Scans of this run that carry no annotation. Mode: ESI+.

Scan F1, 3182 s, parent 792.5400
651.534 , 14
186.078 , 4
185.077 , 13
184.073 , 100
125.000 , 3

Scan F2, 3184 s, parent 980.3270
963.042 , 24
962.025 , 100
922.017 , 39
920.531 , 19
919.814 , 23
740.213 , 16
726.271 , 17
649.228 , 16
577.474 , 17
565.432 , 17
526.389 , 21
503.228 , 45
502.278 , 27
455.526 , 19
440.439 , 19
429.186 , 58
415.209 , 40
355.084 , 51
353.962 , 24
341.042 , 31
330.097 , 16
281.148 , 16

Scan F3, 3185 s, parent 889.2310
873.860 , 26
872.801 , 100
871.872 , 20
836.076 , 15
832.747 , 34
831.729 , 59
830.497 , 20
808.618 , 44
807.694 , 47
806.623 , 9
803.820 , 18
707.597 , 21
706.672 , 13
705.573 , 24
689.509 , 9
661.743 , 10
594.446 , 8
588.286 , 9
548.650 , 22
430.289 , 10
429.190 , 9
396.285 , 10

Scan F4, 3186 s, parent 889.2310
871.798 , 18
870.894 , 31
852.627 , 6
845.003 , 6
830.667 , 16
829.645 , 14
828.623 , 9
813.624 , 7
807.658 , 100
806.658 , 48
714.151 , 6
705.461 , 13
704.699 , 12
703.679 , 14
688.548 , 9
686.587 , 6
667.618 , 5
629.657 , 6
429.223 , 21
355.219 , 9
353.115 , 9
184.001 , 6

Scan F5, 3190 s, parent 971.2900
955.096 , 96
953.753 , 100
952.899 , 67
927.293 , 33
913.793 , 18
912.887 , 20
911.559 , 67
850.649 , 12
823.374 , 18
752.069 , 29
675.358 , 9
655.712 , 12
639.527 , 11
637.487 , 13
611.382 , 29
460.201 , 11
429.101 , 11
419.109 , 12
371.254 , 11
365.253 , 10
342.159 , 11
281.977 , 19

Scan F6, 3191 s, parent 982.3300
964.961 , 100
964.021 , 28
922.124 , 22
893.962 , 14
849.870 , 21
806.717 , 22
785.260 , 61
728.600 , 13
724.864 , 14
597.756 , 13
520.845 , 13
518.508 , 13
505.204 , 20
503.095 , 22
430.993 , 17
430.304 , 24
429.127 , 47
382.184 , 14
372.233 , 14
371.121 , 21
341.042 , 12
250.999 , 17

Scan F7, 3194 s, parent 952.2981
889.035 , 44
873.488 , 2
577.239 , 3
519.198 , 7
503.041 , 24
445.070 , 42
429.121 , 100
428.171 , 5
371.861 , 3
371.100 , 41
355.159 , 88
341.014 , 23
297.109 , 4
285.108 , 2
281.042 , 16
266.930 , 10
249.198 , 2
223.012 , 3
207.254 , 2

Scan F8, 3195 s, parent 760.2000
371.067 , 10
355.041 , 7
185.980 , 2
184.960 , 21
184.006 , 100

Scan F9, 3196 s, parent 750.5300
732.602 , 39
731.619 , 3
609.606 , 6
387.292 , 30
386.301 , 41
385.302 , 19
366.860 , 3
366.255 , 49
365.285 , 100
364.286 , 81
267.300 , 2
266.291 , 3

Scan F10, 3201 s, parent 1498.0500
1480.227 , 100
1241.864 , 26
991.778 , 16
915.856 , 25
892.815 , 46
889.581 , 13
850.609 , 17
825.834 , 12
796.714 , 55
791.507 , 69
790.603 , 26
750.694 , 13
749.682 , 29
740.707 , 27
734.708 , 22
728.671 , 76
721.844 , 22
716.715 , 12
707.652 , 86
706.645 , 44
690.652 , 35
353.020 , 31

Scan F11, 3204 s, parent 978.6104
960.844 , 100
960.123 , 49
944.883 , 15
942.681 , 18
919.452 , 24
897.900 , 18
890.490 , 34
864.972 , 21
839.708 , 15
784.718 , 16
762.999 , 17
746.740 , 18
722.001 , 20
705.579 , 22
701.688 , 18
691.508 , 23
656.611 , 21
542.616 , 17
517.530 , 21
479.353 , 22
353.244 , 28
345.266 , 15

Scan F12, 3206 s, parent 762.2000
357.068 , 12
356.070 , 6
355.069 , 13
299.061 , 5
285.010 , 2
281.051 , 3
225.059 , 2
224.064 , 2
223.064 , 7
187.081 , 3
186.078 , 22
185.077 , 27
184.073 , 100
125.000 , 2

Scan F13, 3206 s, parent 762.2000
719.545 , 6
621.420 , 12
577.653 , 10
447.201 , 10
445.322 , 5
431.081 , 19
430.181 , 8
429.134 , 17
376.269 , 5
373.090 , 100
372.113 , 59
371.112 , 88
357.089 , 68
356.106 , 47
355.089 , 65
269.041 , 10
268.092 , 7
267.053 , 16
223.031 , 5
186.130 , 16
185.064 , 22
184.030 , 66

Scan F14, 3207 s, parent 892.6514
874.679 , 83
847.643 , 12
836.581 , 14
834.697 , 44
833.478 , 11
832.676 , 17
829.731 , 10
811.795 , 19
806.551 , 8
805.524 , 8
799.644 , 12
793.733 , 8
751.627 , 14
709.513 , 11
707.699 , 100
651.642 , 33
627.585 , 14
568.691 , 18
564.340 , 17
550.710 , 10
548.665 , 9
268.079 , 8

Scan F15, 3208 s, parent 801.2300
783.669 , 44
782.597 , 74
758.550 , 23
757.520 , 49
743.594 , 8
742.601 , 14
741.588 , 27
678.567 , 11
677.605 , 5
660.625 , 21
659.545 , 43
618.532 , 5
617.652 , 5
415.366 , 5
414.359 , 15
413.253 , 5
389.296 , 7
388.274 , 23
387.311 , 4
382.177 , 14
185.048 , 8
184.002 , 100

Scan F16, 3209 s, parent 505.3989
489.971 , 10
489.201 , 16
488.452 , 28
487.462 , 100
469.411 , 10
463.297 , 18
460.288 , 74
449.288 , 9
447.401 , 9
446.312 , 18
445.484 , 27
418.283 , 8
417.183 , 9
415.043 , 8
407.275 , 16
403.212 , 10
385.333 , 11
283.044 , 28
282.093 , 19
281.153 , 19
225.121 , 8
184.126 , 42

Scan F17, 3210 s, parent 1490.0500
1431.168 , 8
941.823 , 6
915.740 , 8
798.740 , 3
784.689 , 21
772.633 , 14
759.529 , 4
758.641 , 100
746.703 , 12
732.599 , 92
720.724 , 2
706.557 , 11

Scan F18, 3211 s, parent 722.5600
722.560 , 3
186.078 , 10
185.077 , 26
184.073 , 100

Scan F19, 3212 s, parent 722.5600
704.447 , 4
598.600 , 9
364.219 , 8
362.198 , 8
359.236 , 2
185.984 , 14
184.972 , 31
183.995 , 100

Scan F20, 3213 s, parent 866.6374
849.686 , 3
848.647 , 41
830.762 , 4
808.726 , 11
807.567 , 13
806.662 , 9
803.722 , 4
781.841 , 2
725.603 , 3
706.505 , 3
681.716 , 100
659.297 , 3
627.635 , 9
610.003 , 3
588.386 , 3
584.404 , 6
565.520 , 2
554.391 , 3
504.491 , 6
502.346 , 3
184.147 , 5

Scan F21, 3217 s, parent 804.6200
786.620 , 3
761.523 , 3
746.633 , 10
745.524 , 50
681.520 , 9
663.603 , 100
621.652 , 8
619.717 , 2
184.012 , 5

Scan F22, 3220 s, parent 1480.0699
1421.125 , 16
942.873 , 10
941.669 , 6
931.972 , 8
916.784 , 7
774.652 , 6
773.732 , 15
762.744 , 9
761.696 , 11
760.710 , 48
759.629 , 75
758.658 , 29
748.637 , 37
747.689 , 100
746.601 , 69
736.648 , 9
734.635 , 67
733.666 , 62
732.776 , 31
722.698 , 28
721.686 , 56
720.618 , 39

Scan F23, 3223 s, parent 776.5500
758.605 , 45
757.598 , 6
635.561 , 4
607.580 , 4
496.346 , 2
392.281 , 54
391.270 , 100
390.292 , 70
387.286 , 22
386.284 , 33
385.290 , 17
184.025 , 6

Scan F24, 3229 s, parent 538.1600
417.035 , 86
416.036 , 11
415.036 , 11
361.026 , 20
346.974 , 28
345.976 , 10
344.976 , 13
343.016 , 13
328.963 , 10
301.059 , 100
300.062 , 37
299.062 , 88
283.048 , 82
282.051 , 34
281.051 , 73
239.094 , 9
223.066 , 12
221.084 , 15
167.055 , 19
151.042 , 24
150.044 , 14
149.045 , 89

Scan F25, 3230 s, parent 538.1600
521.159 , 100
505.194 , 34
283.078 , 12
282.067 , 4
281.083 , 8

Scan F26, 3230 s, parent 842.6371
824.592 , 11
784.613 , 26
783.557 , 100
782.658 , 15
701.691 , 34
659.668 , 5
657.593 , 61
656.630 , 10
655.556 , 3
184.033 , 7

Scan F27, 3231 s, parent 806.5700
748.565 , 6
747.582 , 100
746.743 , 5
665.623 , 2
623.596 , 18
184.021 , 28

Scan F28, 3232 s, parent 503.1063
415.037 , 27
359.028 , 13
344.976 , 44
341.018 , 12
326.966 , 13
299.062 , 66
281.051 , 58
239.095 , 8
221.084 , 19
167.055 , 17
149.045 , 100
147.065 , 8

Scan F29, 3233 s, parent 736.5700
186.037 , 11
185.029 , 26
184.054 , 100

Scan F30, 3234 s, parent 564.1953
547.471 , 100
546.553 , 60
545.510 , 19
542.424 , 12
523.687 , 12
519.183 , 66
508.884 , 21
507.583 , 14
504.458 , 18
487.445 , 20
483.119 , 18
476.096 , 36
445.206 , 61
429.443 , 16
423.199 , 10
419.345 , 10
402.219 , 18
364.325 , 13
281.085 , 15
222.283 , 11
193.199 , 19
184.203 , 40

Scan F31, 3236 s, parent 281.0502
265.038 , 15
263.185 , 100
249.182 , 12
246.238 , 11
245.296 , 21
235.768 , 12
235.167 , 28
205.241 , 5
193.130 , 17
175.165 , 11
164.982 , 5

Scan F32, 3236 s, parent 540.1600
419.032 , 29
363.024 , 11
361.025 , 12
348.971 , 22
347.974 , 18
346.973 , 34
303.057 , 38
302.059 , 34
301.059 , 100
300.062 , 30
299.062 , 30
285.046 , 39
284.049 , 33
283.048 , 84
282.051 , 26
281.051 , 25
221.084 , 11
169.052 , 13
167.055 , 17
151.041 , 64
150.044 , 19
149.045 , 87

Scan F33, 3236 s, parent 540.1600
523.157 , 100
522.079 , 4
507.133 , 40
506.067 , 2
285.088 , 5
284.017 , 5
283.030 , 11
282.064 , 2
281.050 , 3

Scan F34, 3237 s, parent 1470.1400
1411.211 , 7
919.718 , 4
918.689 , 6
917.750 , 3
750.609 , 8
749.674 , 14
748.608 , 8
736.570 , 55
735.597 , 100
734.619 , 56

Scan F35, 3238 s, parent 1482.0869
1424.100 , 16
932.751 , 6
931.750 , 5
930.805 , 4
929.682 , 3
919.674 , 6
917.698 , 6
766.641 , 7
763.554 , 12
762.605 , 13
761.754 , 12
760.706 , 10
750.678 , 9
749.636 , 53
748.608 , 100
747.641 , 83
746.585 , 29
737.670 , 38
736.647 , 74
735.619 , 83
734.725 , 44
716.698 , 9

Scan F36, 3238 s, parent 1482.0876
1423.204 , 10
931.852 , 3
930.696 , 8
929.598 , 2
919.744 , 4
918.807 , 6
917.831 , 4
766.738 , 3
762.728 , 9
761.643 , 15
760.674 , 9
750.733 , 7
749.598 , 13
748.677 , 67
747.654 , 100
746.630 , 44
736.699 , 43
735.648 , 85
734.630 , 52

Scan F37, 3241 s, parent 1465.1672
917.647 , 100
748.632 , 8
745.650 , 3
734.605 , 73
733.721 , 2
731.623 , 58

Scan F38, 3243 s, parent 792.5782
774.560 , 11
734.627 , 15
733.524 , 4
732.573 , 4
651.596 , 42
184.809 , 3
184.034 , 100

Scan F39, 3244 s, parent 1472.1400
186.077 , 12
185.077 , 23
184.073 , 100
125.000 , 4

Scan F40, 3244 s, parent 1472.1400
1413.194 , 8
921.728 , 4
920.756 , 6
919.672 , 5
918.694 , 4
752.627 , 4
751.699 , 12
750.630 , 15
749.666 , 10
748.660 , 3
738.581 , 22
737.576 , 77
736.576 , 100
735.606 , 67
734.586 , 26

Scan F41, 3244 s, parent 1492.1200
1433.166 , 5
941.628 , 4
917.666 , 4
772.622 , 14
759.546 , 3
758.599 , 100
757.625 , 20
756.582 , 12
749.696 , 3
748.641 , 12
734.603 , 84
698.509 , 3
697.491 , 3
574.556 , 3

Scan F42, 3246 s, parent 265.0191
265.020 , 100
254.962 , 1
249.996 , 1
248.988 , 3

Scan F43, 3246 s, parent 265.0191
251.012 , 14
249.150 , 16
247.303 , 100
223.262 , 13
219.152 , 20
205.027 , 26
203.229 , 13
201.202 , 7
177.157 , 8
135.155 , 4
123.133 , 12
117.102 , 4

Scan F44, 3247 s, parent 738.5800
187.081 , 11
186.077 , 47
185.077 , 43
184.073 , 100
127.004 , 3
125.000 , 9

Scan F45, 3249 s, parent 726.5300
708.537 , 35
667.662 , 2
366.231 , 56
365.251 , 100
364.243 , 60
363.250 , 21
362.251 , 30
361.255 , 16

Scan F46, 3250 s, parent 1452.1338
1393.222 , 5
917.679 , 11
901.665 , 5
748.644 , 14
736.648 , 3
735.603 , 5
734.626 , 66
732.702 , 13
719.286 , 5
718.634 , 100
717.765 , 7
716.728 , 3

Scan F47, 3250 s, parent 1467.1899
1408.263 , 16
919.789 , 40
918.839 , 53
917.749 , 7
915.720 , 9
749.988 , 10
748.883 , 6
747.633 , 6
746.647 , 16
745.614 , 3
736.822 , 24
735.740 , 65
734.724 , 100
733.624 , 39
732.618 , 61
731.698 , 9

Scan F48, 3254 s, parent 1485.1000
1426.195 , 7
1118.224 , 6
934.631 , 6
919.092 , 6
917.720 , 6
769.714 , 8
767.584 , 4
766.652 , 4
765.844 , 8
764.738 , 21
763.744 , 5
751.691 , 78
750.630 , 100
749.700 , 34
748.815 , 22
747.638 , 10
736.685 , 21
735.669 , 71
734.687 , 43
733.790 , 4
718.641 , 4
478.467 , 6

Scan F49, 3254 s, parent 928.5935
910.617 , 100
893.332 , 12
872.612 , 26
869.778 , 40
850.938 , 13
848.805 , 16
824.824 , 55
810.788 , 20
803.792 , 30
802.958 , 13
798.700 , 17
781.858 , 14
776.861 , 13
773.432 , 19
755.714 , 13
745.782 , 31
734.688 , 60
731.634 , 22
530.519 , 18
402.091 , 14
358.087 , 24
278.210 , 30

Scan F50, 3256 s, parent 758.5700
699.564 , 100
698.565 , 24
575.548 , 13
574.592 , 5
184.813 , 3
184.036 , 58

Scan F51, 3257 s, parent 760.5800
742.763 , 3
701.501 , 15
700.708 , 6
631.926 , 4
505.160 , 5
504.195 , 3
479.397 , 2
478.387 , 2
283.093 , 2
282.035 , 3
281.103 , 4
185.968 , 5
185.016 , 13
183.999 , 100

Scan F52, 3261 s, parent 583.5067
565.605 , 43
509.530 , 13
491.538 , 17
425.498 , 10
351.288 , 4
305.306 , 7
297.311 , 6
287.277 , 11
285.229 , 18
280.119 , 5
279.271 , 100
277.312 , 7
271.305 , 4
269.278 , 17
261.248 , 6
259.256 , 4
203.247 , 9
201.173 , 4
189.138 , 7
187.129 , 4
149.137 , 5
135.158 , 5

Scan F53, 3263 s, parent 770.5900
727.524 , 12
711.591 , 4
629.598 , 5
186.061 , 8
185.006 , 28
183.986 , 100

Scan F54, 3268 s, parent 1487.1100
1121.254 , 7
1120.464 , 100
992.138 , 22
921.620 , 9
896.225 , 11
783.876 , 9
768.612 , 12
765.627 , 8
756.747 , 19
753.693 , 77
752.769 , 8
750.727 , 24
748.639 , 16
745.614 , 9
735.572 , 22
734.704 , 18
720.663 , 6
719.514 , 17
718.432 , 11
697.477 , 12
570.589 , 11
420.404 , 10

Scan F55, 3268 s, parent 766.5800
748.567 , 2
707.529 , 25
706.549 , 10
625.546 , 57
583.511 , 3
526.323 , 12
480.362 , 2
478.417 , 2
184.004 , 100

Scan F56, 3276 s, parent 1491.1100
1432.200 , 3
943.718 , 5
917.674 , 4
760.562 , 2
757.599 , 100
756.584 , 93
749.603 , 10
748.589 , 8
734.700 , 2
698.512 , 15
697.539 , 21
574.611 , 10
573.496 , 12

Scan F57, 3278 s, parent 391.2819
374.262 , 2
373.382 , 7
293.253 , 58
292.254 , 25
279.107 , 100
260.990 , 22
166.939 , 23
148.951 , 89
113.108 , 31

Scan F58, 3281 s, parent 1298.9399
1281.987 , 28
1281.031 , 24
1256.041 , 24
1251.190 , 18
1226.794 , 30
1168.880 , 25
1145.129 , 28
1027.760 , 41
937.778 , 22
859.663 , 17
802.186 , 18
786.789 , 33
761.696 , 100
760.813 , 69
736.504 , 22
734.740 , 33
565.401 , 34
562.678 , 25
552.267 , 46
539.677 , 69
538.511 , 60
506.041 , 30

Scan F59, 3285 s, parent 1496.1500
1437.167 , 11
945.812 , 2
944.784 , 6
943.688 , 4
919.601 , 3
918.683 , 6
917.760 , 3
776.612 , 9
775.668 , 16
774.684 , 7
763.280 , 2
762.620 , 51
761.660 , 100
760.630 , 51
750.615 , 9
749.643 , 13
748.636 , 8
736.612 , 47
735.606 , 89
734.619 , 58

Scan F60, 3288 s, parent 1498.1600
1297.926 , 4
1295.514 , 2
186.077 , 11
185.077 , 19
184.073 , 100
125.000 , 9
98.984 , 4

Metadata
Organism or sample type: Mus musculus
Mass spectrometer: LTQ Orbitrap Velos
Time: 7 days
Material: lung
Method: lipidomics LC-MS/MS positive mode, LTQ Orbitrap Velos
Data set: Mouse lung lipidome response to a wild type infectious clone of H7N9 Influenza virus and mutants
